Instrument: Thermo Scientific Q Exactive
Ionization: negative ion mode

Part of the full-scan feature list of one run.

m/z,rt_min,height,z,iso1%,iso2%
77.015,13.21,1.3e5,-,-,-
141.070,13.21,9.5e4,-,-,-
175.995,13.21,7.3e4,-,-,-
237.950,13.21,5.8e4,-,-,-
217.104,13.24,9.2e4,-,-,-
126.950,13.24,4.0e4,-,-,-
118.092,13.26,2.8e5,-,-,-
358.043,13.26,1.2e5,-,-,-
298.022,13.26,1.0e5,-,-,-
88.040,13.26,8.2e4,-,-,-
342.065,13.26,6.7e4,-,-,-
186.052,13.26,4.5e4,-,-,-
145.050,13.28,3.6e5,-,-,-
201.071,13.28,1.6e5,-,-,-
176.009,13.28,1.1e5,-,-,-
190.037,13.28,9.8e4,-,-,-
136.040,13.28,7.3e4,-,-,-
222.036,13.28,7.2e4,-,-,-
137.035,13.28,7.0e4,-,-,-
282.057,13.28,6.4e4,-,-,-
293.028,13.28,5.6e4,-,-,-
202.033,13.28,4.9e4,-,-,-
201.057,13.28,4.4e4,-,-,-
178.006,13.28,4.1e4,-,-,-
216.900,13.31,9.2e4,-,-,-
140.963,13.31,8.9e4,-,-,-
145.061,13.31,6.1e4,-,-,-
136.863,13.31,4.2e4,-,-,-
171.066,13.33,7.9e4,-,-,-
123.858,13.33,7.1e4,-,-,-
341.094,13.33,5.8e4,-,-,-
125.854,13.33,5.2e4,-,-,-
317.129,13.33,4.8e4,-,-,-
275.056,13.36,2.3e5,-,-,-
335.077,13.36,2.2e5,1,11,-
174.008,13.36,2.2e5,-,-,-
319.099,13.36,1.4e5,-,-,-
394.114,13.36,1.4e5,-,-,-
103.956,13.36,1.4e5,-,-,-
398.123,13.36,1.0e5,-,-,-
158.043,13.36,9.0e4,-,-,-
376.109,13.36,8.8e4,-,-,-
417.080,13.36,8.6e4,-,-,-
214.038,13.36,8.0e4,-,-,-
237.109,13.36,7.9e4,-,-,-
281.073,13.36,7.6e4,-,-,-
224.803,13.36,7.4e4,-,-,-
400.131,13.36,7.3e4,-,-,-
256.085,13.36,7.1e4,-,-,-
535.153,13.36,6.6e4,-,-,-
416.096,13.36,5.4e4,-,-,-
302.118,13.36,5.1e4,-,-,-
236.879,13.36,4.8e4,-,-,-
314.945,13.36,4.5e4,-,-,-
335.062,13.36,4.2e4,-,-,-
149.944,13.38,2.3e5,-,-,-
260.062,13.38,1.8e5,-,-,-
77.015,13.38,1.4e5,-,-,-
294.013,13.38,1.3e5,-,-,-
303.131,13.38,1.0e5,-,-,-
171.957,13.38,9.2e4,-,-,-
476.117,13.38,9.0e4,-,-,-
210.931,13.38,8.8e4,-,-,-
356.171,13.38,8.4e4,-,-,-
260.094,13.38,8.2e4,-,-,-
125.944,13.38,5.4e4,-,-,-
127.076,13.38,5.0e4,-,-,-
425.123,13.38,4.7e4,-,-,-
100.040,13.38,4.2e4,-,-,-
358.111,13.38,4.1e4,-,-,-
441.193,13.38,4.1e4,-,-,-
216.019,13.40,3.5e5,1,7,-
305.078,13.40,1.5e5,-,-,-
293.015,13.40,1.5e5,1,21,-
385.130,13.40,1.4e5,-,-,-
338.003,13.40,1.3e5,-,-,-
143.071,13.40,1.2e5,-,-,-
285.120,13.40,1.0e5,-,-,-
316.052,13.40,7.3e4,-,-,-
350.122,13.40,7.1e4,-,-,-
112.040,13.40,6.5e4,-,-,-
105.955,13.40,5.6e4,-,-,-
112.999,13.40,4.7e4,-,-,-
334.063,13.43,4.4e5,1,6,-
212.834,13.43,2.8e5,-,-,-
98.024,13.43,1.8e5,-,-,-
220.995,13.43,1.6e5,-,-,-
200.041,13.43,1.2e5,-,-,-
162.068,13.43,1.1e5,-,-,-
216.902,13.43,8.1e4,-,-,-
114.019,13.43,7.7e4,-,-,-
234.975,13.43,7.6e4,-,-,-
140.964,13.43,7.3e4,-,-,-
123.858,13.43,6.7e4,-,-,-
123.946,13.43,6.1e4,-,-,-
249.016,13.43,5.4e4,-,-,-
357.059,13.43,5.2e4,-,-,-
349.119,13.43,4.6e4,-,-,-
125.945,13.43,4.5e4,-,-,-
118.036,13.43,4.2e4,-,-,-
